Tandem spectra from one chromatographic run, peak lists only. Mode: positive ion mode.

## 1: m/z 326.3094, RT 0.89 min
-----
109.0970; I=12,
113.1318; I=10,
123.1162; I=13,
161.0490; I=9,
176.0997; I=9,
187.1655; I=9,
195.1772; I=10,
215.2018; I=9,
267.2690; I=22,
285.2764; I=100,
286.2817; I=11,
287.2780; I=14,
303.2894; I=14,
304.2907; I=15
-----

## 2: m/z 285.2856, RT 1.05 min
-----
103.0748; I=72,
111.0786; I=54,
115.0728; I=65,
117.0901; I=72,
125.0947; I=65,
139.1101; I=100,
163.1428; I=75,
167.1424; I=50,
181.1587; I=49,
187.1653; I=76,
201.1824; I=56,
209.1904; I=51,
215.1987; I=51,
216.2078; I=49
-----

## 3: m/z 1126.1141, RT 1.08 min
-----
117.0542; I=8,
144.0814; I=9,
146.0584; I=28,
147.0681; I=8,
188.0676; I=78,
189.0712; I=12,
205.0974; I=100,
206.0954; I=14,
654.5376; I=9,
789.9835; I=16,
896.9218; I=10,
922.0117; I=38,
923.0084; I=16,
924.0132; I=11
-----

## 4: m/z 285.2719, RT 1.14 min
-----
103.0750; I=100,
125.0934; I=59,
131.1053; I=53,
135.1184; I=46,
139.1112; I=67,
145.1185; I=60,
153.1224; I=51,
173.1518; I=61,
191.1717; I=46,
201.1838; I=71,
223.1989; I=46,
229.2114; I=47,
247.2439; I=48,
283.1089; I=47
-----

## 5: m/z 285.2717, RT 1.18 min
-----
101.0593; I=28,
103.0747; I=100,
109.1033; I=31,
117.0903; I=61,
121.0973; I=28,
125.0967; I=45,
131.1079; I=32,
139.1071; I=37,
149.1292; I=52,
173.1537; I=27,
183.1138; I=37,
201.1859; I=30,
215.2041; I=60,
229.2135; I=38
-----

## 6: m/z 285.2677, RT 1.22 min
-----
103.0753; I=97,
107.0843; I=51,
117.0895; I=48,
121.0978; I=41,
125.0971; I=59,
135.1155; I=36,
149.1303; I=48,
153.1287; I=45,
163.1463; I=43,
167.1446; I=41,
178.1582; I=41,
187.1675; I=41,
201.1833; I=100,
229.2118; I=46
-----

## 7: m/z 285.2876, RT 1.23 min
-----
89.0586; I=51,
97.0675; I=42,
103.0744; I=48,
117.0928; I=87,
131.1077; I=61,
139.1120; I=48,
149.1299; I=56,
153.1231; I=83,
163.1466; I=74,
167.1418; I=71,
177.1622; I=53,
187.1696; I=100,
215.1984; I=55,
243.2299; I=42
-----

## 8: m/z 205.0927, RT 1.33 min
-----
115.0532; I=3,
118.0641; I=27,
130.0653; I=6,
132.0798; I=7,
142.0643; I=4,
143.0721; I=7,
144.0799; I=13,
146.0586; I=31,
147.0626; I=3,
159.0902; I=8,
170.0606; I=6,
188.0698; I=100,
189.0730; I=11,
205.0962; I=27
-----

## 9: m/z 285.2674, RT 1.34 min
-----
101.0592; I=71,
103.0734; I=100,
107.0855; I=71,
111.0829; I=66,
117.0877; I=85,
139.1099; I=55,
145.1200; I=60,
163.1457; I=49,
164.1494; I=40,
171.1328; I=52,
187.1684; I=38,
201.1842; I=82,
209.1970; I=37,
247.2370; I=55
-----

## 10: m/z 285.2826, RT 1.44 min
-----
95.0862; I=39,
101.0592; I=67,
103.0743; I=89,
117.0908; I=48,
125.0979; I=39,
126.0996; I=42,
131.1046; I=56,
135.1155; I=61,
139.1117; I=47,
177.1644; I=67,
215.1972; I=100,
243.2304; I=70,
247.2393; I=39,
265.2480; I=72
-----

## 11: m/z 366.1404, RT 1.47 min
-----
161.0868; I=15,
167.0688; I=14,
181.0813; I=14,
183.1031; I=20,
209.0763; I=26,
214.0938; I=17,
285.2763; I=17,
292.1294; I=19,
327.0161; I=18,
342.1583; I=16,
366.1372; I=100
-----

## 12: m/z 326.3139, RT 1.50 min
-----
87.0550; I=6,
95.0863; I=8,
111.0816; I=6,
123.1185; I=6,
135.1188; I=6,
187.1657; I=6,
215.2036; I=8,
244.1167; I=6,
265.2534; I=6,
267.2667; I=30,
268.2703; I=20,
285.2760; I=100,
286.2815; I=21,
303.2875; I=24
-----

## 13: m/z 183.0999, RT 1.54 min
-----
97.9669; I=18,
97.9954; I=8,
99.9689; I=12,
113.9654; I=8,
120.0588; I=8,
139.9756; I=8,
147.0777; I=13,
155.0703; I=10,
162.0016; I=11,
163.9916; I=10,
165.0874; I=15,
181.0818; I=20,
181.1321; I=10,
183.0972; I=100
-----

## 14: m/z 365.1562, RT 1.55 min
-----
108.0763; I=70,
115.0494; I=93,
134.0670; I=73,
140.9983; I=63,
143.0430; I=70,
189.0296; I=67,
209.9655; I=77,
240.0150; I=100,
251.2032; I=67,
303.2949; I=67,
322.0341; I=67,
328.1243; I=70,
341.2431; I=73,
354.8849; I=90
-----

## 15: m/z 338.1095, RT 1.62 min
-----
106.0377; I=25,
110.0696; I=21,
133.0399; I=19,
149.0882; I=21,
163.1168; I=19,
181.0833; I=26,
183.0978; I=39,
209.1854; I=20,
211.1107; I=20,
250.1454; I=28,
255.1161; I=20,
259.0082; I=20,
273.1303; I=21,
338.1051; I=100
-----

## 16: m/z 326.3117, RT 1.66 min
-----
103.0718; I=6,
111.1139; I=8,
139.1152; I=5,
143.1049; I=5,
163.1460; I=5,
169.0534; I=5,
247.2416; I=5,
267.2668; I=18,
282.1800; I=4,
283.2473; I=5,
285.2775; I=100,
286.2842; I=15,
287.2841; I=10,
303.2877; I=18
-----

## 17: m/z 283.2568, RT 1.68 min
-----
89.0568; I=36,
103.0765; I=80,
107.0866; I=39,
121.0992; I=56,
123.1126; I=41,
125.0979; I=66,
149.1304; I=56,
163.1491; I=77,
177.1659; I=44,
187.1660; I=39,
201.1836; I=62,
215.2007; I=66,
223.2069; I=39,
247.2384; I=100
-----

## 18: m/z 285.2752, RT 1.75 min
-----
103.0740; I=17,
109.1010; I=7,
115.0742; I=7,
117.0898; I=11,
131.1057; I=8,
167.1434; I=7,
173.1537; I=7,
181.1596; I=7,
187.1669; I=10,
195.1725; I=11,
201.1847; I=8,
229.2166; I=8,
243.2340; I=9,
285.2763; I=100
-----

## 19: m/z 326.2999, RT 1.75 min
-----
95.0844; I=5,
97.0995; I=5,
109.1040; I=5,
111.1156; I=12,
153.1625; I=5,
173.1503; I=7,
249.2588; I=7,
263.9045; I=5,
267.2685; I=13,
285.2773; I=100,
286.2824; I=21,
303.2189; I=5,
303.2872; I=25,
304.2917; I=13
-----

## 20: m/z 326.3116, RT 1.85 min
-----
109.0986; I=6,
110.0697; I=6,
123.1195; I=6,
124.1184; I=5,
129.0992; I=6,
190.1219; I=6,
202.1886; I=5,
229.2172; I=11,
267.2664; I=26,
285.2793; I=100,
286.1357; I=5,
286.2790; I=31,
303.2878; I=20,
304.2921; I=8
-----

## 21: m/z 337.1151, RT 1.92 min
-----
96.0795; I=76,
109.0632; I=69,
129.0684; I=83,
156.0994; I=72,
193.0967; I=72,
213.0912; I=66,
255.0558; I=72,
335.1044; I=76,
335.1984; I=100
-----

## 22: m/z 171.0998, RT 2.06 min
-----
109.0264; I=7,
111.0439; I=7,
113.9433; I=4,
125.0571; I=5,
126.0296; I=7,
134.1062; I=5,
136.0263; I=5,
141.0524; I=12,
142.0680; I=4,
148.0559; I=4,
153.0957; I=4,
155.1001; I=9,
169.0486; I=17,
171.0979; I=100
-----

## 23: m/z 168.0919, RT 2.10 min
-----
93.0328; I=9,
111.0060; I=21,
116.9617; I=8,
117.0911; I=21,
123.0442; I=13,
125.0579; I=9,
126.0294; I=9,
131.1053; I=19,
141.0574; I=16,
143.1311; I=10,
147.0392; I=8,
149.1162; I=100,
150.1225; I=25,
168.0904; I=57
-----

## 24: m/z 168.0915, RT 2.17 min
-----
97.0230; I=7,
117.0890; I=16,
118.0931; I=6,
119.0955; I=6,
126.9494; I=6,
131.1050; I=14,
137.0366; I=8,
139.0726; I=7,
141.0546; I=18,
143.9956; I=6,
147.0414; I=8,
149.1164; I=100,
150.1199; I=26,
168.0895; I=64
-----

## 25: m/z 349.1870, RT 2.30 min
-----
110.0358; I=14,
111.0438; I=12,
125.0578; I=36,
136.0540; I=8,
139.0389; I=21,
140.0464; I=9,
153.0525; I=27,
170.0552; I=9,
185.0789; I=100,
211.0748; I=21,
228.0867; I=8,
253.0828; I=11,
311.1214; I=10,
349.1841; I=56
-----

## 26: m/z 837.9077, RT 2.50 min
-----
228.1323; I=20,
284.1968; I=16,
295.1137; I=11,
353.2165; I=14,
383.1497; I=15,
398.2467; I=18,
467.1861; I=17,
579.1697; I=24,
595.2424; I=13,
676.3335; I=13,
718.3001; I=13,
828.8971; I=11,
834.1525; I=11,
837.9030; I=100
-----

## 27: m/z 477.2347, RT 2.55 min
-----
107.0450; I=7,
115.0382; I=8,
119.0652; I=7,
133.0471; I=9,
149.0590; I=8,
177.0136; I=7,
201.0874; I=7,
209.1169; I=9,
225.1004; I=7,
233.0708; I=7,
246.1191; I=9,
264.1368; I=12,
275.1202; I=8,
477.2287; I=100
-----

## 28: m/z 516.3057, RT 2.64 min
-----
217.1055; I=9,
220.1252; I=9,
256.0346; I=9,
307.1118; I=15,
349.1810; I=11,
359.0805; I=9,
411.2235; I=11,
455.2492; I=15,
472.7660; I=10,
499.2711; I=100,
499.7745; I=10,
500.2757; I=23,
506.0074; I=9,
516.3036; I=23
-----

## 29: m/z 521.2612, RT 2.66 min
-----
135.9682; I=5,
195.0938; I=4,
197.0146; I=4,
201.0367; I=4,
215.0693; I=4,
223.1325; I=4,
245.1303; I=4,
250.1014; I=4,
396.1273; I=4,
430.6534; I=5,
458.7446; I=4,
489.4899; I=4,
501.2809; I=10,
521.2560; I=100
-----

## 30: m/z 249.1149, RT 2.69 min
-----
128.0631; I=6,
129.0693; I=5,
130.0913; I=5,
131.0825; I=8,
133.0615; I=4,
144.0529; I=6,
145.0650; I=6,
157.0632; I=12,
159.0803; I=6,
169.0634; I=6,
187.0706; I=5,
199.0794; I=4,
216.0785; I=6,
249.1123; I=100
-----

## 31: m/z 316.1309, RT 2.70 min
-----
105.0335; I=20,
116.0577; I=13,
128.0596; I=12,
130.0642; I=13,
144.0816; I=14,
149.0596; I=49,
188.0721; I=21,
199.0707; I=15,
205.0932; I=13,
210.0693; I=12,
211.0714; I=52,
270.1221; I=23,
279.1364; I=100,
280.1407; I=25
-----

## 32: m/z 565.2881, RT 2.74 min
-----
97.0289; I=3,
181.0475; I=6,
219.1070; I=2,
235.0918; I=2,
292.6936; I=2,
337.1063; I=4,
365.1361; I=2,
456.6646; I=3,
519.8760; I=3,
562.3335; I=3,
562.6722; I=3,
563.1355; I=11,
563.3362; I=3,
565.2809; I=100
-----

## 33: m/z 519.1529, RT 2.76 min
-----
131.0632; I=5,
133.0848; I=30,
156.0349; I=5,
177.1102; I=29,
178.1129; I=9,
219.1014; I=8,
219.1207; I=7,
221.1367; I=14,
240.1537; I=7,
459.2740; I=12,
503.3068; I=100,
504.3105; I=30,
505.3069; I=7,
516.5137; I=6
-----

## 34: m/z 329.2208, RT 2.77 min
-----
103.0758; I=6,
122.0368; I=6,
128.1508; I=6,
149.0583; I=29,
168.0607; I=6,
175.1158; I=10,
190.1246; I=6,
221.1028; I=6,
270.1877; I=6,
294.1820; I=9,
312.1904; I=9,
313.1693; I=7,
327.2127; I=7,
329.2165; I=100
-----

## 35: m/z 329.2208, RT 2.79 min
-----
125.0955; I=5,
149.0596; I=20,
175.1132; I=5,
231.0929; I=5,
251.1762; I=7,
270.1613; I=5,
275.1216; I=5,
285.2772; I=6,
286.2814; I=18,
295.1236; I=6,
297.1696; I=6,
327.1407; I=6,
327.2111; I=9,
329.2168; I=100
-----

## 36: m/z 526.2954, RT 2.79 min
-----
104.0550; I=39,
151.0340; I=34,
151.9909; I=29,
154.0617; I=27,
253.1130; I=32,
267.1553; I=75,
279.1281; I=34,
281.1346; I=100,
283.1502; I=51,
300.0969; I=36,
313.0951; I=45,
367.1652; I=29,
443.9403; I=31,
507.1574; I=32
-----

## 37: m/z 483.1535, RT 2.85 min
-----
125.0569; I=6,
140.0461; I=9,
153.0526; I=14,
181.0483; I=100,
182.0515; I=17,
199.0581; I=7,
207.0643; I=6,
231.0629; I=17,
241.0674; I=6,
267.0804; I=7,
283.1513; I=6,
325.0867; I=9,
343.1005; I=14,
344.1014; I=8
-----

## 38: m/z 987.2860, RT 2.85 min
-----
181.0477; I=12,
183.0491; I=4,
220.0692; I=4,
277.0609; I=4,
314.0880; I=4,
328.0953; I=4,
343.0973; I=14,
344.1100; I=10,
487.1305; I=4,
489.1205; I=4,
505.1306; I=100,
506.1347; I=32,
507.1346; I=6,
509.1385; I=6
-----

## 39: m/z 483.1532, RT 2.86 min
-----
94.0345; I=7,
110.0342; I=12,
140.0437; I=7,
151.0358; I=15,
153.0522; I=17,
181.0473; I=100,
182.0540; I=23,
193.0857; I=7,
199.0594; I=14,
207.0616; I=11,
231.0611; I=16,
295.0837; I=13,
325.0888; I=20,
343.1004; I=22
-----

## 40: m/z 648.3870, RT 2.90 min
-----
100.0504; I=6,
111.0446; I=6,
133.0870; I=14,
155.0708; I=12,
181.0454; I=9,
261.1296; I=6,
307.1470; I=7,
337.0999; I=11,
365.1340; I=6,
411.2282; I=7,
631.3543; I=80,
632.3563; I=23,
633.3558; I=7,
648.3810; I=100
-----

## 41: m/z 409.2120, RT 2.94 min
-----
113.0292; I=14,
131.0380; I=30,
147.0341; I=13,
149.0468; I=28,
177.0690; I=8,
181.0730; I=15,
185.1190; I=9,
201.0766; I=11,
247.0843; I=100,
248.0908; I=10,
265.0934; I=47,
330.1727; I=9,
363.1946; I=18,
409.2176; I=13
-----

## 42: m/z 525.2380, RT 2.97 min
-----
105.0675; I=10,
135.0817; I=8,
137.0576; I=52,
163.0756; I=26,
175.0709; I=10,
181.0488; I=22,
267.1583; I=8,
295.1298; I=22,
296.1391; I=10,
327.1565; I=100,
328.1645; I=19,
345.1676; I=8,
347.1853; I=8,
365.1328; I=31
-----

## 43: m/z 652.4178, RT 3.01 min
-----
133.0875; I=9,
177.1079; I=5,
263.1466; I=3,
265.1632; I=4,
285.1289; I=3,
309.1865; I=4,
353.2165; I=5,
393.1894; I=4,
591.3663; I=3,
635.3830; I=42,
636.3862; I=15,
637.3920; I=4,
638.3947; I=4,
652.4113; I=100
-----

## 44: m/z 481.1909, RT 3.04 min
-----
137.0273; I=16,
137.0588; I=100,
222.0644; I=12,
283.0941; I=11,
285.1127; I=28,
297.1116; I=37,
298.1210; I=15,
316.1251; I=13,
321.1326; I=12,
421.1611; I=30,
433.1661; I=24,
434.1658; I=12,
451.1779; I=13,
479.2551; I=12
-----

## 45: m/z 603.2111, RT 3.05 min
-----
145.1047; I=4,
167.0737; I=4,
174.0685; I=5,
185.0411; I=5,
197.0787; I=7,
237.1036; I=4,
248.0898; I=3,
266.1112; I=7,
267.1081; I=5,
323.1585; I=4,
519.1793; I=4,
541.8116; I=4,
600.6890; I=5,
603.2043; I=100
-----

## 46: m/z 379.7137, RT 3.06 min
-----
150.0610; I=4,
233.0729; I=4,
248.1378; I=100,
249.1405; I=22,
250.1517; I=4,
310.0818; I=5,
360.2050; I=16,
360.7006; I=7,
368.7157; I=13,
369.2161; I=4,
371.1954; I=40,
371.6986; I=9,
372.1958; I=4,
379.7108; I=8
-----

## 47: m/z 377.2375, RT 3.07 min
-----
150.0623; I=9,
171.1021; I=11,
177.0942; I=7,
179.0667; I=7,
189.1128; I=19,
193.0848; I=12,
248.1380; I=100,
348.1788; I=6,
360.2063; I=11,
360.7049; I=7,
368.7219; I=13,
371.1975; I=13,
371.6922; I=11,
372.1998; I=8
-----

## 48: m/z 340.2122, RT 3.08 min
-----
133.0846; I=100,
134.0913; I=15,
155.0983; I=44,
163.0743; I=41,
168.0994; I=15,
177.1116; I=91,
199.1244; I=60,
221.1360; I=58,
243.1503; I=40,
265.1623; I=25,
287.1790; I=14,
318.1943; I=14,
338.1095; I=19,
340.2076; I=64
-----

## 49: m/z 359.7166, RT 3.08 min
-----
133.0835; I=18,
163.0740; I=35,
164.0756; I=11,
210.1128; I=18,
254.1419; I=10,
276.1552; I=12,
340.2067; I=26,
340.7135; I=22,
343.1576; I=11,
348.7187; I=37,
349.2206; I=14,
351.1986; I=100,
351.7000; I=17,
352.1992; I=15
-----

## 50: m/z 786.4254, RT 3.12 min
-----
122.0361; I=5,
205.1449; I=4,
279.1530; I=4,
280.0939; I=4,
395.2021; I=5,
412.1821; I=5,
413.2138; I=4,
461.9267; I=4,
577.0908; I=4,
624.7066; I=4,
782.4552; I=10,
783.2953; I=4,
783.4748; I=9,
786.4182; I=100
-----

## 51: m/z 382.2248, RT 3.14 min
-----
133.0859; I=27,
166.0902; I=10,
177.1078; I=16,
210.1171; I=11,
232.1289; I=17,
254.1412; I=12,
362.2230; I=18,
362.7238; I=31,
363.2241; I=9,
370.7470; I=11,
371.2377; I=19,
373.2105; I=100,
373.7149; I=33,
382.2197; I=19
-----

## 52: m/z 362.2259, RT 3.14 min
-----
102.0690; I=14,
105.0307; I=23,
124.0780; I=21,
133.0844; I=47,
155.0972; I=29,
163.0732; I=43,
177.1102; I=64,
199.1229; I=37,
221.1361; I=54,
243.1501; I=31,
265.1625; I=20,
309.2036; I=12,
345.1567; I=14,
362.2209; I=100
-----

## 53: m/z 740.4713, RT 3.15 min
-----
133.0835; I=6,
177.1114; I=4,
262.1541; I=4,
331.2104; I=5,
344.0988; I=3,
397.2451; I=3,
416.2485; I=3,
427.2231; I=4,
529.3162; I=3,
723.4373; I=31,
724.4420; I=9,
725.4449; I=5,
738.4233; I=3,
740.4657; I=100
-----

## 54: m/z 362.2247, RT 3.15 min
-----
111.0709; I=9,
133.0842; I=66,
155.0982; I=16,
163.0738; I=31,
164.0751; I=12,
177.1100; I=83,
199.1221; I=31,
221.1353; I=48,
243.1465; I=22,
265.1615; I=23,
327.2260; I=9,
343.1500; I=9,
360.2644; I=8,
362.2209; I=100
-----

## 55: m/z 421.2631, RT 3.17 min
-----
99.0432; I=13,
133.0844; I=23,
177.1097; I=8,
252.1244; I=9,
393.2049; I=8,
404.2318; I=57,
404.7343; I=18,
405.2361; I=13,
412.7450; I=78,
413.2441; I=51,
413.7455; I=15,
415.2225; I=100,
415.7232; I=54,
419.1928; I=10
-----

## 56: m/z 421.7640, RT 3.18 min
-----
133.0844; I=26,
274.1416; I=12,
296.1500; I=17,
303.1350; I=13,
340.1771; I=13,
393.2180; I=15,
404.2318; I=45,
404.7313; I=21,
412.7451; I=90,
413.2473; I=38,
413.7445; I=32,
415.2218; I=100,
415.7246; I=57,
421.7594; I=23
-----

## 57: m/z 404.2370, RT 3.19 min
-----
133.0860; I=26,
177.1099; I=15,
221.1369; I=15,
232.1288; I=14,
254.1409; I=18,
263.1485; I=16,
384.2360; I=21,
392.7460; I=29,
393.2467; I=26,
393.7069; I=14,
395.2263; I=100,
395.7254; I=35,
396.2215; I=17,
404.2343; I=44
-----

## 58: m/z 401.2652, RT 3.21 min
-----
133.0850; I=11,
177.1120; I=11,
221.1396; I=13,
384.2307; I=54,
384.7253; I=14,
385.2368; I=15,
392.7505; I=41,
393.2050; I=11,
393.2466; I=32,
393.7456; I=17,
395.2208; I=100,
395.7213; I=29,
398.2436; I=11,
401.2613; I=21
-----

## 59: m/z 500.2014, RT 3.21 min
-----
98.9793; I=18,
103.0494; I=17,
115.0471; I=18,
145.0041; I=17,
164.0703; I=17,
169.0453; I=17,
181.0497; I=31,
191.1097; I=18,
203.1732; I=18,
208.1025; I=17,
308.1194; I=20,
337.1005; I=36,
497.2290; I=18,
500.1968; I=100
-----

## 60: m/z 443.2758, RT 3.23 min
-----
133.0856; I=23,
252.1232; I=13,
293.6839; I=13,
391.1915; I=13,
393.2029; I=12,
426.2471; I=30,
426.7483; I=24,
434.7566; I=79,
435.2600; I=51,
435.7604; I=26,
437.2368; I=100,
437.7346; I=47,
438.2341; I=14,
443.2706; I=52
-----

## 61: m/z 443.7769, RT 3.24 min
-----
155.0701; I=19,
233.0758; I=19,
234.0855; I=12,
263.1456; I=10,
393.2083; I=13,
426.2469; I=21,
434.7568; I=100,
435.2596; I=40,
435.7647; I=13,
437.2343; I=65,
437.7368; I=29,
438.2345; I=17,
441.2043; I=10,
443.7715; I=14
-----

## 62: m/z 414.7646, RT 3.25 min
-----
133.0861; I=28,
167.0683; I=8,
177.1109; I=18,
188.1028; I=6,
221.1353; I=7,
233.0768; I=100,
234.0806; I=17,
243.1504; I=8,
265.1669; I=14,
297.1183; I=5,
353.2138; I=8,
406.2473; I=48,
406.7501; I=20,
414.7603; I=23
-----

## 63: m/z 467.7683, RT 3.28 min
-----
133.0856; I=15,
261.1220; I=10,
315.6868; I=14,
375.1951; I=10,
448.2581; I=17,
448.7623; I=13,
456.7700; I=40,
457.2734; I=32,
457.7756; I=21,
459.2480; I=100,
459.7447; I=31,
465.2849; I=37,
465.7851; I=14,
467.7621; I=78
-----

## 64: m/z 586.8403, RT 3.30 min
-----
133.0852; I=18,
177.1151; I=5,
393.2030; I=6,
437.2361; I=7,
567.3344; I=5,
575.8409; I=17,
576.3436; I=21,
576.8492; I=9,
577.3381; I=6,
578.3211; I=34,
578.8227; I=21,
584.3537; I=29,
584.8546; I=21,
586.8333; I=100
-----

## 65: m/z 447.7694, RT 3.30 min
-----
177.1156; I=13,
210.1265; I=10,
219.1185; I=12,
221.1368; I=12,
243.1449; I=11,
428.2639; I=18,
436.7715; I=28,
437.2756; I=63,
437.7789; I=13,
439.2513; I=100,
439.7514; I=40,
440.2544; I=14,
445.7864; I=13,
447.7664; I=84
-----

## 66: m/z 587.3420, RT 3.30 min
-----
243.1263; I=25,
261.1284; I=26,
393.2065; I=27,
437.2473; I=34,
567.3442; I=39,
567.8378; I=35,
575.8438; I=47,
576.3477; I=34,
578.3220; I=100,
578.8215; I=62,
579.3204; I=53,
584.3567; I=28,
584.8619; I=62,
585.3683; I=27
-----

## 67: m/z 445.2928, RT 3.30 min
-----
133.0857; I=32,
177.1102; I=14,
233.0759; I=16,
340.6772; I=11,
428.2643; I=21,
436.7744; I=100,
437.2751; I=35,
437.7779; I=45,
438.2708; I=14,
439.2498; I=76,
439.7529; I=52,
443.1664; I=11,
443.2334; I=12,
445.2893; I=59
-----

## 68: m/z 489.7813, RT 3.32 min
-----
122.0639; I=15,
133.0866; I=19,
177.1108; I=18,
243.1182; I=12,
252.1207; I=17,
463.2499; I=13,
478.7812; I=61,
479.2849; I=31,
479.7823; I=15,
481.2647; I=71,
481.7634; I=26,
487.2977; I=58,
487.7950; I=45,
489.7762; I=100
-----

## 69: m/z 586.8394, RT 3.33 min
-----
133.0852; I=23,
177.1102; I=14,
283.1717; I=18,
327.2083; I=17,
514.2875; I=18,
545.7935; I=14,
567.8204; I=22,
575.8321; I=45,
576.3434; I=14,
578.3230; I=36,
578.8174; I=24,
584.3611; I=28,
584.8582; I=45,
586.8338; I=100
-----

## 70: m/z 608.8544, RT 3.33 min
-----
133.0852; I=13,
177.1097; I=16,
265.1440; I=15,
393.2049; I=12,
437.2317; I=14,
589.3373; I=17,
597.8547; I=48,
598.3629; I=28,
598.8550; I=18,
600.3295; I=74,
600.8331; I=41,
601.3422; I=14,
606.3666; I=51,
606.8701; I=100
-----

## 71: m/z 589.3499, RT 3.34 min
-----
127.0411; I=30,
133.0847; I=37,
177.1119; I=37,
251.1587; I=33,
365.1476; I=42,
382.2218; I=29,
419.2267; I=46,
426.2453; I=28,
479.7729; I=31,
578.3155; I=68,
579.3256; I=29,
586.8372; I=100,
587.3328; I=55,
587.8378; I=31
-----

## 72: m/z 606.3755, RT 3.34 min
-----
111.0415; I=17,
133.0840; I=30,
134.0875; I=16,
195.1241; I=19,
305.1530; I=18,
437.2266; I=16,
525.2792; I=20,
589.3452; I=17,
589.8552; I=22,
597.8570; I=79,
598.3551; I=64,
598.8651; I=21,
600.3364; I=100,
600.8337; I=37
-----

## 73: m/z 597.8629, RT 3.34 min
-----
133.0853; I=10,
151.0370; I=12,
195.1435; I=7,
247.1355; I=9,
265.1409; I=13,
313.0898; I=20,
314.0883; I=9,
335.1841; I=10,
408.0948; I=7,
455.2291; I=11,
518.3081; I=8,
589.3474; I=26,
589.8438; I=9,
597.8566; I=100
-----

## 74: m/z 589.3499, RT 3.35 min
-----
122.0316; I=55,
133.0857; I=47,
255.0461; I=43,
284.1846; I=55,
365.1310; I=78,
415.0608; I=48,
430.1622; I=45,
481.2616; I=50,
492.2823; I=47,
514.2969; I=45,
543.3168; I=48,
545.3268; I=100,
586.8391; I=50,
587.3393; I=76
-----

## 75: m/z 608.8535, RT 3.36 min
-----
133.0849; I=45,
177.1094; I=17,
267.1503; I=13,
349.1827; I=25,
365.1381; I=14,
437.2392; I=21,
589.3389; I=21,
597.8590; I=34,
598.3574; I=15,
600.3334; I=34,
601.3278; I=13,
606.3672; I=47,
606.8725; I=44,
608.8445; I=100
-----

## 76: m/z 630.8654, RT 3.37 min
-----
305.1584; I=11,
349.1859; I=7,
393.2094; I=8,
437.2320; I=7,
611.3502; I=7,
619.8655; I=22,
620.3734; I=10,
620.8680; I=13,
622.3467; I=33,
622.8464; I=24,
623.3585; I=11,
628.3829; I=49,
628.8812; I=36,
630.8569; I=100
-----

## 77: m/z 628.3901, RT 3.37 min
-----
111.0434; I=11,
133.0853; I=31,
177.1141; I=17,
217.1036; I=22,
349.1809; I=17,
393.2029; I=14,
481.2626; I=13,
609.3040; I=12,
619.8708; I=36,
620.3723; I=35,
621.3557; I=12,
622.3476; I=55,
622.8508; I=39,
628.3816; I=100
-----

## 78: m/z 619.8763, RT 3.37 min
-----
95.0494; I=8,
113.0641; I=8,
129.1067; I=8,
133.0837; I=15,
137.0600; I=9,
305.1338; I=8,
443.7729; I=8,
481.2587; I=10,
597.8544; I=11,
609.8337; I=11,
611.3612; I=15,
611.8534; I=19,
612.3620; I=15,
619.8682; I=100
-----

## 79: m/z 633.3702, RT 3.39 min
-----
131.0669; I=8,
133.0845; I=8,
177.1123; I=7,
207.1394; I=6,
349.1819; I=6,
481.2608; I=8,
622.3448; I=17,
622.8522; I=14,
623.3461; I=7,
630.3350; I=15,
630.8616; I=30,
631.3545; I=29,
631.8661; I=17,
633.3608; I=100
-----

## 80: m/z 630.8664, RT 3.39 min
-----
133.0850; I=37,
149.0905; I=35,
163.0787; I=38,
177.1114; I=34,
207.1329; I=33,
305.1549; I=37,
349.1855; I=58,
481.2692; I=36,
611.3461; I=34,
620.8663; I=31,
622.3455; I=83,
622.8655; I=37,
628.3849; I=64,
628.8873; I=100
-----

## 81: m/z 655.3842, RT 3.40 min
-----
177.1088; I=10,
261.1287; I=12,
305.1603; I=17,
373.1771; I=10,
437.2359; I=10,
526.2997; I=11,
644.3593; I=35,
644.8578; I=14,
645.3654; I=18,
652.3395; I=33,
652.8743; I=100,
653.2136; I=23,
653.3729; I=98,
653.8700; I=28
-----

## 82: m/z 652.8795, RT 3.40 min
-----
111.0426; I=10,
133.0858; I=14,
305.1544; I=10,
337.1014; I=22,
393.2087; I=16,
437.2386; I=11,
641.8789; I=14,
642.3838; I=16,
644.3582; I=21,
644.8705; I=19,
645.3627; I=11,
650.3990; I=39,
650.8969; I=40,
652.8702; I=100
-----

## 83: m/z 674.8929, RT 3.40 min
-----
109.0644; I=40,
133.0831; I=78,
195.1187; I=48,
335.1796; I=52,
337.1036; I=58,
375.1917; I=48,
613.7234; I=45,
663.9003; I=93,
664.8804; I=54,
666.3666; I=48,
667.3787; I=57,
672.3162; I=40,
672.4108; I=100,
672.9068; I=63
-----

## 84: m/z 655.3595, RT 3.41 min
-----
133.0857; I=5,
134.0852; I=4,
221.1321; I=4,
349.1787; I=5,
437.2336; I=4,
481.2647; I=4,
630.3138; I=4,
644.3619; I=19,
644.8671; I=13,
645.3610; I=7,
652.3373; I=17,
652.8706; I=47,
653.3696; I=50,
655.3521; I=100
-----

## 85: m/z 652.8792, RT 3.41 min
-----
133.0851; I=21,
337.1061; I=11,
349.1824; I=8,
393.2216; I=10,
437.2351; I=10,
525.2847; I=10,
613.3479; I=8,
633.3614; I=16,
641.8800; I=23,
644.3633; I=12,
644.8691; I=11,
650.3963; I=50,
650.8965; I=41,
652.8755; I=100
-----

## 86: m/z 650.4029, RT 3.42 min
-----
133.0838; I=19,
137.0638; I=10,
337.1036; I=21,
349.1880; I=11,
393.2104; I=17,
437.2337; I=15,
481.2628; I=12,
549.2972; I=12,
633.3699; I=15,
641.8787; I=48,
642.3774; I=15,
644.3663; I=13,
644.8596; I=18,
650.3953; I=100
-----

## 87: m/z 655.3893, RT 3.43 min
-----
111.0478; I=13,
133.0857; I=21,
199.0926; I=13,
207.1370; I=14,
239.1490; I=15,
265.1692; I=15,
313.0948; I=13,
471.2709; I=15,
644.3596; I=26,
644.8574; I=19,
652.3407; I=23,
652.8699; I=100,
653.3730; I=81,
653.8728; I=18
-----

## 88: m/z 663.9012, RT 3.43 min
-----
133.0868; I=9,
134.0898; I=10,
239.1447; I=9,
287.1450; I=12,
335.1856; I=8,
349.1878; I=8,
351.1746; I=8,
351.2090; I=11,
399.1071; I=17,
481.2600; I=8,
655.8839; I=16,
660.8723; I=9,
662.2018; I=8,
663.8933; I=100
-----

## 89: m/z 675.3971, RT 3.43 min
-----
111.0428; I=16,
133.0847; I=25,
217.1068; I=14,
243.1248; I=14,
393.2048; I=15,
437.2397; I=15,
525.2917; I=14,
663.8958; I=42,
664.3955; I=29,
664.8881; I=17,
666.3746; I=35,
672.4052; I=100,
672.9078; I=80,
673.4185; I=22
-----

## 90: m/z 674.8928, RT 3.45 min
-----
111.0472; I=12,
133.0840; I=40,
219.1040; I=11,
305.1534; I=11,
365.1319; I=12,
437.2399; I=12,
525.2892; I=12,
569.3257; I=13,
663.8952; I=44,
664.3975; I=32,
666.3716; I=24,
666.8688; I=24,
672.4086; I=100,
672.9072; I=72
-----

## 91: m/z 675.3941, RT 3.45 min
-----
133.0854; I=35,
349.1804; I=16,
365.1312; I=15,
481.2623; I=19,
525.2819; I=18,
663.8925; I=48,
664.3922; I=20,
666.3752; I=69,
666.8716; I=55,
667.3713; I=17,
672.4083; I=100,
672.9122; I=60,
673.4111; I=44,
675.3873; I=95
-----

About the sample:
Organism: Homo sapiens
Mass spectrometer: maXis
Run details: material: skin swab
Data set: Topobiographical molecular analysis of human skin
